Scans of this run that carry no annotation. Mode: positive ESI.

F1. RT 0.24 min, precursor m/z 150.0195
peak,mz,I
1,84.0505,100
2,85.0535,13
3,85.0891,11
4,98.9823,9
5,85.0358,5
6,102.0586,5
7,84.0862,5

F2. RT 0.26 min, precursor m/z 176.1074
peak,mz,I
1,70.0719,100
2,113.0759,53
3,116.0762,17
4,159.0804,12
5,98.0655,8
6,143.0226,7
7,84.0510,7
8,130.0999,5
9,114.0616,4
10,71.0552,4
11,119.0253,3
12,114.0787,3

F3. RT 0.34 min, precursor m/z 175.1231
peak,mz,I
1,70.0720,100
2,84.9643,20
3,113.0763,17
4,130.1013,16
5,110.9816,15
6,98.9812,15
7,84.0874,14
8,116.0754,13
9,149.0327,12
10,116.9915,12
11,175.1246,11
12,147.0021,11
13,128.9919,11
14,131.0237,10
15,105.0100,9
16,119.0252,9
17,159.0808,8
18,135.0014,7
19,158.0996,7
20,86.9967,6
21,165.0110,6
22,87.0477,5
23,84.0503,5
24,113.0154,5
25,82.9859,5
26,123.0164,5
27,149.0141,5
28,151.0544,5

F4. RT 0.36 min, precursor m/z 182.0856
peak,mz,I
1,91.0601,100
2,136.0809,65
3,119.0543,53
4,95.0549,46
5,123.0497,44
6,131.0241,38
7,149.0344,32
8,113.0132,12
9,107.0546,11
10,105.0494,11
11,118.0708,8
12,147.0492,6
13,154.0395,6
14,123.0104,6
15,92.0636,5
16,77.0451,5
17,109.0696,4
18,132.0257,4
19,133.0211,4
20,120.0581,4
21,171.0290,3
22,103.0584,3
23,153.0161,3
24,84.0864,3

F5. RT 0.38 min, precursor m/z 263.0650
peak,mz,I
1,218.9878,100
2,190.9930,92
3,147.0194,68
4,162.9989,64
5,98.9809,62
6,173.0352,58
7,155.0226,53
8,122.0763,53
9,129.0079,42
10,119.0242,41
11,131.0241,38
12,101.0139,37
13,143.0236,33
14,161.0339,29
15,116.9921,29
16,185.0340,28
17,171.0198,27
18,229.0471,25
19,86.1024,25
20,144.9883,24
21,200.9771,23
22,172.9820,23
23,189.0343,22
24,84.9659,21
25,135.0034,21
26,154.9721,19
27,145.0381,19
28,144.0537,17

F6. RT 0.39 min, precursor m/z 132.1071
peak,mz,I
1,86.1026,100
2,69.0768,14
3,87.1051,12
4,84.0866,12
5,70.0723,8
6,87.0495,5
7,98.9788,4
8,88.9972,4
9,119.0407,4
10,87.0005,3
11,73.0710,3

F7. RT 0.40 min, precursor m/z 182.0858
peak,mz,I
1,91.0602,100
2,136.0811,67
3,119.0543,67
4,123.0492,51
5,95.0549,48
6,131.0239,31
7,149.0345,23
8,107.0545,18
9,105.0494,13
10,113.0132,10
11,147.0494,8
12,92.0637,7
13,120.0578,6
14,118.0702,5
15,137.0846,5
16,109.0706,4
17,77.0449,4
18,103.0597,4
19,154.0399,3
20,123.0095,3
21,133.0208,3
22,151.0322,3
23,165.0594,3

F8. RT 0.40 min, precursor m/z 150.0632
peak,mz,I
1,86.9988,100
2,105.0086,97
3,84.0506,57
4,128.0249,48
5,110.0142,27
6,146.0346,25
7,68.9890,24
8,100.0301,22
9,110.0407,21
10,82.0206,20
11,123.0186,20
12,87.9996,18
13,96.9943,18
14,135.0350,17
15,133.0380,16
16,102.0595,15
17,106.0093,12
18,87.0331,12
19,61.0177,11
20,118.0413,9
21,133.0553,9
22,85.0345,7
23,136.0201,7
24,129.0233,7
25,85.0549,7
26,88.9977,7
27,85.0898,6
28,97.9957,6

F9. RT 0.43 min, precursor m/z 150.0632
peak,mz,I
1,86.9988,100
2,105.0088,93
3,84.0499,70
4,128.0248,52
5,146.0355,36
6,123.0180,35
7,68.9882,28
8,100.0301,28
9,96.9923,26
10,110.0403,26
11,106.0085,22
12,110.0158,21
13,61.0179,20
14,118.0390,16
15,82.0204,16
16,133.0560,14
17,102.0593,14
18,136.0183,10
19,85.0908,9
20,133.0392,9
21,84.0842,8
22,85.0508,8
23,135.0358,8
24,74.0308,7
25,108.0493,7
26,69.9883,6
27,85.0345,6
28,121.0812,6

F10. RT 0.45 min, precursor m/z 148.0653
peak,mz,I
1,84.0872,100
2,84.0505,75
3,105.0090,14
4,85.0896,7
5,86.9983,7
6,119.0548,6
7,128.0234,6
8,91.0614,5
9,85.0358,4
10,82.0186,4
11,133.0564,4
12,100.0294,4
13,96.9915,4
14,123.0731,3
15,102.0620,3
16,69.0645,3
17,110.0146,3

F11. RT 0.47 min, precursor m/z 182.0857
peak,mz,I
1,91.0600,100
2,136.0807,61
3,119.0543,59
4,123.0491,50
5,95.0548,44
6,107.0546,20
7,131.0237,14
8,105.0503,13
9,149.0342,13
10,147.0492,7
11,118.0701,7
12,113.0144,5
13,92.0627,5
14,109.0698,5
15,77.0450,5
16,137.0844,4
17,103.0596,4
18,120.0572,4
19,148.0443,3

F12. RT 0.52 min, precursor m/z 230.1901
peak,mz,I
1,100.0810,100
2,142.0913,36
3,205.0240,29
4,84.0873,28
5,187.0122,24
6,184.0176,22
7,159.0197,18
8,186.0797,17
9,143.0233,17
10,131.0223,15
11,230.1926,15
12,161.0326,14
13,130.0930,14
14,166.0054,13
15,70.0698,13
16,196.0645,13
17,105.0087,13
18,98.9974,13
19,116.0748,12
20,123.0188,11
21,86.1049,11
22,117.0093,11
23,114.0981,10
24,110.0762,10
25,125.0760,9
26,185.0157,9
27,149.0348,9
28,112.0564,8

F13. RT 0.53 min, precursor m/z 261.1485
peak,mz,I
1,86.1024,100
2,84.0865,53
3,132.1072,31
4,195.1168,20
5,254.0554,19
6,130.0533,17
7,84.0501,16
8,213.1279,16
9,131.0241,14
10,147.0200,12
11,173.0326,12
12,177.0292,11
13,142.0560,11
14,143.0219,11
15,100.0289,11
16,113.0130,10
17,229.0446,10
18,129.0075,9
19,261.1450,9
20,170.0862,8
21,147.0810,8
22,110.0763,8
23,166.0757,7
24,84.9664,7
25,129.1079,6
26,114.0598,6
27,102.0608,6
28,161.0344,6

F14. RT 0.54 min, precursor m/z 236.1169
peak,mz,I
1,203.0550,100
2,185.0454,32
3,167.0337,25
4,184.0157,21
5,146.0653,20
6,98.9798,14
7,84.9650,10
8,204.0565,9
9,126.0601,9
10,84.0857,8
11,205.0540,8
12,146.9989,8
13,205.0200,8
14,138.0586,8
15,144.0675,7
16,130.0908,7
17,187.0429,7
18,182.9986,7
19,98.0653,6
20,129.1044,6
21,110.0756,5
22,147.0554,5
23,136.0802,5
24,174.9977,5
25,191.0400,5
26,128.0554,5
27,116.9921,5
28,110.9802,5

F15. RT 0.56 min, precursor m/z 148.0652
peak,mz,I
1,84.0872,100
2,84.0504,79
3,86.9988,18
4,105.0095,17
5,85.0897,16
6,68.9885,10
7,85.0343,7
8,123.0212,7
9,82.0206,6
10,108.0482,6
11,100.0333,6
12,110.0120,5
13,128.0251,5
14,119.0530,5
15,128.0526,5
16,91.0587,4
17,85.0518,4
18,61.0177,4
19,133.0549,4
20,118.0391,4
21,119.0249,4

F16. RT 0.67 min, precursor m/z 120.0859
peak,mz,I
1,103.0593,100
2,105.0500,76
3,91.0605,43
4,77.0451,32
5,120.0859,24
6,95.0539,22
7,118.0713,15
8,102.0522,11
9,104.0610,7
10,96.0596,5
11,93.0721,5

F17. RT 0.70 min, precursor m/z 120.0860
peak,mz,I
1,103.0599,100
2,105.0504,72
3,91.0599,48
4,77.0445,27
5,95.0535,23
6,120.0858,16
7,102.0525,13
8,118.0698,11
9,104.0607,9
10,78.0510,5
11,106.0529,4
12,76.0393,3
13,93.0657,3

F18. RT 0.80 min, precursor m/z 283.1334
peak,mz,I
1,120.0863,100
2,136.0808,40
3,165.0599,16
4,103.0599,15
5,123.0974,11
6,121.0888,11
7,123.0471,10
8,84.0864,9
9,177.0592,9
10,182.0885,9
11,110.0755,7
12,153.0449,7
13,281.2022,6
14,130.0920,6
15,166.0745,6
16,147.1199,5
17,193.1376,5
18,236.1862,5
19,74.0656,5
20,70.0724,4
21,147.0461,4
22,91.0586,4
23,135.1016,4
24,188.0712,4
25,124.0828,4
26,152.0604,4
27,142.0909,4
28,149.0662,4

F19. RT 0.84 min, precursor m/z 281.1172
peak,mz,I
1,120.0862,100
2,235.1853,22
3,151.1284,14
4,136.0803,14
5,103.0597,12
6,121.0907,9
7,165.0592,8
8,236.1870,8
9,84.0880,7
10,150.0618,6
11,219.1898,6
12,134.1021,5
13,147.0494,4
14,177.0600,4
15,162.0585,4
16,166.0785,4
17,133.0345,3
18,110.0765,3
19,130.0923,3
20,91.0603,3
21,70.0699,3
22,137.0714,3

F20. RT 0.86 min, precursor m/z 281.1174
peak,mz,I
1,120.0859,100
2,235.1852,25
3,151.1284,18
4,84.0873,9
5,103.0595,9
6,136.0798,8
7,219.1884,6
8,165.0609,4
9,121.0862,4
10,84.9648,4
11,236.1869,4
12,123.0972,4
13,86.1018,4
14,188.0737,4
15,146.0658,3
16,70.0730,3
17,166.0761,3
18,204.1418,3
19,84.0528,3
20,149.0475,3

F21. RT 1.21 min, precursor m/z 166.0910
peak,mz,I
1,120.0860,100
2,103.0597,70
3,84.9657,31
4,105.0500,10
5,91.0603,9
6,102.9752,7
7,121.0899,6
8,95.0552,5
9,77.0432,5
10,117.0628,3
11,118.0697,3
12,104.0636,3
13,93.0763,3
14,79.0585,3

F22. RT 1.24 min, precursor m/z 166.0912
peak,mz,I
1,120.0859,100
2,103.0595,82
3,84.9655,30
4,105.0502,14
5,121.0890,9
6,91.0593,7
7,93.0767,5
8,77.0448,5
9,119.0787,5
10,104.0619,5
11,117.0611,5
12,95.0544,4
13,142.9892,4

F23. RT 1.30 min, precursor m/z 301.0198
peak,mz,I
1,186.0951,100
2,221.0631,57
3,185.0880,42
4,108.0733,19
5,223.0587,15
6,230.9323,12
7,86.1015,12
8,204.0365,11
9,248.9442,11
10,107.0656,10
11,266.9579,10
12,128.0078,9
13,276.0807,9
14,164.0270,8
15,222.0639,7
16,146.0197,7
17,219.0478,7
18,129.1065,6
19,249.9422,6
20,192.0207,6
21,212.9236,6
22,84.0877,6
23,205.0375,6
24,261.9086,5
25,152.0666,5
26,127.0532,5
27,130.0896,5
28,182.0375,5

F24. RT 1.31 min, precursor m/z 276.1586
peak,mz,I
1,234.9549,100
2,252.9671,29
3,216.9451,19
4,198.9359,9
5,86.1014,8
6,235.9541,8
7,143.1222,8
8,132.1060,7
9,136.0790,6
10,170.9682,5
11,110.0742,5
12,130.0914,4
13,217.9478,4
14,175.1260,4
15,107.0535,4
16,164.0257,4
17,194.0713,4
18,129.1052,4
19,84.9685,3
20,230.9282,3

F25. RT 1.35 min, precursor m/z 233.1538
peak,mz,I
1,198.9340,100
2,216.9449,90
3,86.1017,46
4,185.0851,46
5,158.9319,46
6,107.0547,41
7,84.0868,37
8,74.0675,35
9,85.0326,29
10,132.0851,26
11,213.9538,26
12,168.9316,25
13,74.9384,24
14,174.9899,23
15,146.0757,22
16,223.0597,22
17,230.9324,22

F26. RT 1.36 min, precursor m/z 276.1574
peak,mz,I
1,234.9557,100
2,252.9665,20
3,216.9449,14
4,136.0801,12
5,198.9359,11
6,235.9546,11
7,236.9548,8
8,132.1068,7
9,86.1037,7
10,212.9210,6
11,213.9268,5
12,70.0706,5
13,134.9455,4
14,99.0624,4
15,116.0782,4
16,145.0640,4
17,230.9355,4
18,231.9371,4
19,130.0953,4
20,143.1215,4
21,189.1304,4
22,192.0271,3
23,84.0846,3
24,169.9358,3
25,179.0279,3
26,252.0488,3

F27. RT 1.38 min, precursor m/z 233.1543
peak,mz,I
1,216.9464,100
2,86.1030,81
3,198.9342,65
4,107.0544,36
5,170.0641,26
6,212.9183,23
7,130.0912,21
8,84.9640,21
9,84.0860,20
10,130.0717,20
11,85.0355,19
12,194.9531,18
13,203.9350,17
14,186.9384,17
15,195.0758,16

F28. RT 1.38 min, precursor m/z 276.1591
peak,mz,I
1,234.9557,100
2,252.9668,27
3,216.9445,22
4,136.0802,15
5,198.9362,10
6,235.9579,10
7,132.1103,5
8,236.9532,5
9,143.1222,4
10,253.9646,4
11,86.1014,4
12,91.0622,4
13,119.0599,3
14,185.9367,3
15,213.9230,3
16,84.0870,3
17,130.0919,3
18,191.0941,3
19,256.0507,3

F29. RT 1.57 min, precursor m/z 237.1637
peak,mz,I
1,234.9556,100
2,107.0547,42
3,198.9355,19
4,216.9442,17
5,183.9185,9
6,84.0879,8
7,110.0778,8
8,203.9431,7
9,169.9386,7
10,185.9323,7
11,220.1416,6
12,218.9388,5
13,149.0618,5
14,124.9978,5
15,130.0931,5
16,86.1040,4
17,168.9795,4

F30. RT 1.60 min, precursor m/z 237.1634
peak,mz,I
1,234.9558,100
2,107.0551,48
3,216.9431,16
4,203.9431,11
5,120.0847,10
6,201.9285,9
7,198.9339,9
8,110.0752,7
9,220.1365,7
10,169.9342,6
11,72.0875,5
12,183.9176,5
13,167.9217,4
14,204.9483,4
15,178.9266,4
16,184.9737,4
17,149.0676,4

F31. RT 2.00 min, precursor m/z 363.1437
peak,mz,I
1,304.0962,100
2,260.1060,39
3,278.1169,33
4,86.0420,15
5,338.9167,11
6,305.0963,10
7,337.2047,7
8,176.0761,7
9,232.1139,7
10,261.1122,7
11,150.0627,7
12,231.0968,6
13,320.9024,6
14,86.1008,6
15,84.0512,6
16,308.9089,5
17,279.1221,5
18,276.0958,5
19,319.1991,5
20,167.1098,5
21,199.0788,5
22,185.0577,4

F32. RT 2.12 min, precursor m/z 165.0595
peak,mz,I
1,84.9657,100
2,142.9896,15
3,102.9758,14
4,133.9834,14
5,120.9867,9
6,123.0497,7
7,134.9853,6
8,148.0448,6

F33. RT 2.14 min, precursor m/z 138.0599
peak,mz,I
1,138.0596,100
2,78.0405,42
3,79.0487,21
4,96.0505,20
5,124.0442,10
6,108.0484,5
7,80.0554,4
8,111.0391,4
9,110.0649,3
10,106.0334,3

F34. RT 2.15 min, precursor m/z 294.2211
peak,mz,I
1,206.1215,100
2,107.0548,49
3,72.0877,13
4,277.1917,12
5,70.0724,12
6,84.0856,11
7,130.0902,10
8,86.1028,10
9,277.1681,9
10,112.0904,8
11,209.0408,8
12,149.0697,7
13,136.0809,7
14,120.0879,6
15,207.1208,6
16,248.1397,6
17,139.1047,6
18,234.1163,6
19,170.0649,5
20,241.0529,5

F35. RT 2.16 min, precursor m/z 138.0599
peak,mz,I
1,138.0603,100
2,78.0402,34
3,96.0494,32
4,79.0477,28
5,108.0479,8
6,124.0450,8
7,111.0380,4
8,95.0401,4
9,133.9833,4
10,110.0653,3

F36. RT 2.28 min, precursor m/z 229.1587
peak,mz,I
1,116.0760,100
2,86.1023,54
3,70.0710,24
4,84.0875,7
5,174.9891,5
6,117.0781,5
7,72.0881,5
8,163.0842,3
9,149.0668,3

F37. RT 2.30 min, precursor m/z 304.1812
peak,mz,I
1,100.0814,100
2,125.0657,97
3,85.0340,38
4,146.0850,34
5,132.1073,32
6,304.1808,31
7,86.1026,27
8,263.9079,23
9,97.0712,22
10,143.0751,21
11,239.0262,19
12,115.0804,18
13,227.0970,17
14,145.1036,17
15,137.1100,15
16,102.0979,13
17,130.0900,13
18,264.2119,12
19,84.0866,10
20,257.0372,10
21,74.0656,9
22,127.0927,9
23,101.0859,9
24,221.0163,8
25,137.0657,8
26,82.0721,8
27,147.1164,7
28,126.0946,7

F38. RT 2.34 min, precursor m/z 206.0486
peak,mz,I
1,178.0546,100
2,132.0502,55
3,118.0698,47
4,174.9896,46
5,146.0654,37
6,156.9781,21
7,160.0444,19
8,132.0843,18
9,142.0684,18
10,143.0791,15
11,115.0585,14
12,148.0425,13
13,184.9749,13
14,144.0851,13
15,159.0971,12
16,117.0650,10
17,130.0691,9
18,188.0747,8
19,133.0533,8
20,84.0884,8
21,138.9688,8
22,105.0747,7
23,119.0744,7
24,147.0694,7
25,104.0529,7
26,105.0389,7
27,179.0538,6
28,170.0635,6

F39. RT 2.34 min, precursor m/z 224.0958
peak,mz,I
1,107.0546,100
2,174.9877,61
3,184.9736,43
4,161.1114,19
5,176.9865,15
6,151.0429,14
7,138.9674,14
8,156.9783,10
9,166.9634,10
10,120.0875,9
11,108.0573,8
12,162.0572,7
13,123.0495,6
14,147.1152,6
15,116.0763,6
16,134.1012,6
17,130.0673,6
18,149.0176,5
19,118.0717,5
20,163.0864,5

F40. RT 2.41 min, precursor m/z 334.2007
peak,mz,I
1,130.0921,100
2,102.0608,32
3,132.1074,29
4,86.1025,24
5,84.0506,24
6,173.0955,23
7,175.1137,23
8,74.0665,22
9,233.1508,18
10,112.0807,15
11,157.1040,15
12,197.1342,14
13,187.1501,13
14,136.0818,12
15,155.0872,11
16,84.0866,9
17,107.0545,9
18,232.1091,9
19,263.0187,8
20,272.1621,8
21,291.0130,7
22,141.0692,7
23,243.1388,6
24,201.0913,6
25,169.1382,6
26,110.0763,6
27,203.1068,6
28,116.0748,5

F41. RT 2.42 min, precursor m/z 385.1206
peak,mz,I
1,190.0658,100
2,112.0561,79
3,147.0601,56
4,144.0702,18
5,191.0696,9
6,187.1124,8
7,120.0495,8
8,148.0637,7
9,84.0875,6
10,162.0603,6
11,113.0584,6
12,152.0502,5
13,242.0634,5
14,110.0758,5
15,136.0763,4
16,183.0389,4
17,245.0367,4
18,119.0660,4
19,96.0500,4
20,168.0809,4
21,94.0455,4
22,227.0266,3
23,224.0489,3
24,331.2157,3
25,300.0590,3
26,152.0751,3

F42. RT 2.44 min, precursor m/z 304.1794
peak,mz,I
1,125.0648,100
2,85.0346,84
3,304.1798,59
4,137.1128,40
5,143.0752,39
6,227.0949,37
7,144.1071,32
8,97.0704,24
9,264.2096,19
10,115.0805,18
11,221.1694,16
12,84.0887,15
13,266.1924,13
14,245.1097,13
15,258.1185,13
16,263.9040,12
17,69.0775,11
18,100.0819,11
19,126.0676,9
20,129.1050,9
21,110.0742,9
22,84.0524,8
23,86.1015,8
24,205.1760,8
25,199.1016,8
26,136.0807,7
27,107.0551,7
28,152.0717,7

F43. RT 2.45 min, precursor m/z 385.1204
peak,mz,I
1,190.0658,100
2,112.0555,86
3,147.0605,52
4,144.0707,13
5,191.0702,9
6,242.0663,6
7,245.0398,6
8,224.0510,6
9,96.0514,5
10,120.0488,5
11,148.0629,4
12,136.0805,4
13,95.0287,4
14,110.0777,4
15,130.0907,4
16,173.1329,3
17,97.0349,3
18,173.0957,3

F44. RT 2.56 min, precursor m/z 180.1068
peak,mz,I
1,120.0863,100
2,103.0592,54
3,104.0552,23
4,160.0442,16
5,174.9893,15
6,93.0763,9
7,133.0588,8
8,107.0418,8
9,95.0540,6
10,176.9835,6
11,132.0480,5
12,91.0596,5
13,161.0488,5
14,178.0530,5
15,121.0681,5
16,138.9669,5
17,105.0487,5
18,120.9569,4
19,176.0758,4
20,121.0895,4
21,118.0719,3
22,119.0396,3
23,141.1089,3
24,162.0581,3

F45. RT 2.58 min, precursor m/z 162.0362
peak,mz,I
1,116.0548,100
2,144.0502,83
3,89.0446,34
4,134.0650,34
5,133.0573,22
6,117.0603,13
7,146.0648,9
8,107.0547,8
9,143.0416,8
10,145.0549,7
11,117.0369,5
12,105.0484,5
13,137.0633,5
14,106.0704,4
15,128.0286,4
16,79.0599,3
17,94.0476,3

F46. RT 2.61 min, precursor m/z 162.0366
peak,mz,I
1,116.0549,100
2,144.0499,59
3,89.0446,43
4,134.0643,28
5,107.0543,11
6,117.0605,10
7,133.0573,9
8,145.0525,6
9,106.0704,5
10,146.0637,5
11,91.0608,4
12,105.0523,3

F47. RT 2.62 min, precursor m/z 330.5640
peak,mz,I
1,162.0597,100
2,282.0323,43
3,264.0215,19
4,208.0643,15
5,238.0425,14
6,256.0521,13
7,220.0325,11
8,163.0634,9
9,246.0111,8
10,202.0214,8
11,210.0472,8
12,300.0427,8
13,254.0374,7
14,144.0491,4
15,228.0579,4
16,283.0350,4
17,134.0652,4
18,236.0278,4
19,192.0382,4

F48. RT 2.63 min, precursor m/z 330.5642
peak,mz,I
1,162.0598,100
2,282.0321,41
3,264.0218,20
4,208.0649,14
5,256.0531,14
6,238.0426,14
7,220.0321,9
8,163.0630,9
9,202.0218,8
10,210.0484,8
11,246.0110,8
12,254.0368,7
13,300.0424,6
14,236.0274,5
15,228.0572,4
16,144.0494,4
17,192.0366,4
18,283.0357,4
19,134.0653,4

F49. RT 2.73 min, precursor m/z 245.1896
peak,mz,I
1,86.1023,100
2,162.0596,92
3,84.0863,24
4,210.0483,20
5,238.0440,18
6,220.0332,15
7,228.0601,14
8,144.0493,14
9,130.0944,11
10,192.0373,11
11,120.0859,11
12,72.0881,11
13,236.0290,10
14,84.0515,10
15,134.0642,10
16,85.0344,9
17,202.0224,9
18,69.0768,9
19,218.0162,8
20,163.0635,7
21,129.1072,7
22,116.0558,6
23,136.0800,6
24,208.0326,5
25,174.0280,5
26,147.1161,5
27,146.0642,5
28,70.0711,5

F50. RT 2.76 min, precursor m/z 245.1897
peak,mz,I
1,86.1022,100
2,162.0603,39
3,84.0868,18
4,238.0435,14
5,210.0462,13
6,130.0929,12
7,120.0875,8
8,147.1173,8
9,69.0763,7
10,220.0334,7
11,110.0773,7
12,134.0659,6
13,72.0877,6
14,129.1079,6
15,85.0345,6
16,87.1061,6
17,144.0481,6
18,228.0578,5
19,236.0257,5
20,70.0720,5
21,123.1214,5
22,84.0518,4
23,192.0404,4
24,218.0165,4
25,103.0610,4
26,102.0594,3
27,202.0229,3
28,198.0880,3

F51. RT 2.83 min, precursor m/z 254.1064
peak,mz,I
1,137.0648,100
2,234.9547,28
3,84.0871,19
4,120.0863,11
5,110.0775,10
6,179.0743,7
7,130.0910,6
8,198.9350,6
9,84.0510,6
10,129.1076,6
11,235.9535,6
12,91.0605,6
13,86.1012,5
14,122.0379,5
15,138.0677,4
16,252.1582,4
17,103.0612,4
18,146.1008,4
19,236.9514,4
20,217.1375,4
21,164.0576,4
22,216.9422,4
23,107.0569,3
24,70.0674,3
25,197.1325,3
26,124.0137,3
27,136.0818,3
28,105.0745,3

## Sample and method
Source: Mus musculus
Instrument: impact
Infection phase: post
Latitude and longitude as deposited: 32.84 N, 117.26 W
Time: day 21 post-infection
Treatment: Trypanosoma cruzi infection (CL+Luc)
Health: Chagas disease (infected)
Material: feces
Method: LC-MS C18 positive ESI, maXis Impact
Extract: 50% methanol
MassIVE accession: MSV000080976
